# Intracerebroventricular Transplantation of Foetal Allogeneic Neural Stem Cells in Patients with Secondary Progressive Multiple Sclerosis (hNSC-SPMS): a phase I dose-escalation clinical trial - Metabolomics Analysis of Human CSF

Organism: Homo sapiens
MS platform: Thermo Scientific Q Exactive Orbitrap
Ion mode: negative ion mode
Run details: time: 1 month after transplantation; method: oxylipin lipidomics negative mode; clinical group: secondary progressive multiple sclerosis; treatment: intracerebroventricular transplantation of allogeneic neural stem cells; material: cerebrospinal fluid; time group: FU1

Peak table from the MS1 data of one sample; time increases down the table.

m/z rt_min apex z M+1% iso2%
164.8179 5.78 1.5e5 - - -
643.1051 5.78 1.3e5 - - -
463.0955 5.78 1.1e5 - - -
415.0924 5.78 5.6e4 - - -
680.1544 5.78 3.6e4 - - -
202.0616 5.78 3.5e4 - - -
301.0057 5.78 3.4e4 - - -
754.1915 5.78 3.3e4 - - -
414.9985 5.78 3.2e4 - - -
217.1088 5.78 3.0e4 - - -
180.0659 5.78 2.3e4 - - -
120.0317 5.78 2.2e4 - - -
224.0315 5.78 2.8e5 - - -
165.2605 5.78 1.7e5 - - -
723.1458 5.78 9.8e4 1 41 -
571.1116 5.78 8.2e4 1 58 90
167.0192 5.78 7.7e4 - - -
773.2050 5.78 7.1e4 - - -
774.2055 5.78 5.7e4 - - -
746.1692 5.78 5.4e4 - - -
747.1688 5.78 4.8e4 - - -
450.0799 5.78 4.7e4 - - -
682.1503 5.78 4.7e4 - - -
683.1471 5.78 3.3e4 - - -
134.0235 5.78 3.1e4 - - -
240.0636 5.79 2.5e5 - - -
210.0659 5.79 8.6e4 - - -
211.0458 5.79 6.3e4 - - -
343.0526 5.79 5.2e4 - - -
169.0337 5.79 4.8e4 - - -
207.0770 5.79 2.5e4 - - -
182.0927 5.79 2.3e4 - - -
129.0316 5.79 2.3e4 - - -
158.0450 5.79 2.4e4 - - -
734.0960 5.80 1.5e5 1 60 54
756.1166 5.80 5.4e4 - - -
761.1312 5.80 4.0e4 - - -
323.2206 5.80 3.8e4 - - -
641.1071 5.80 3.6e5 1 52 -
490.9968 5.80 1.8e5 1 46 -
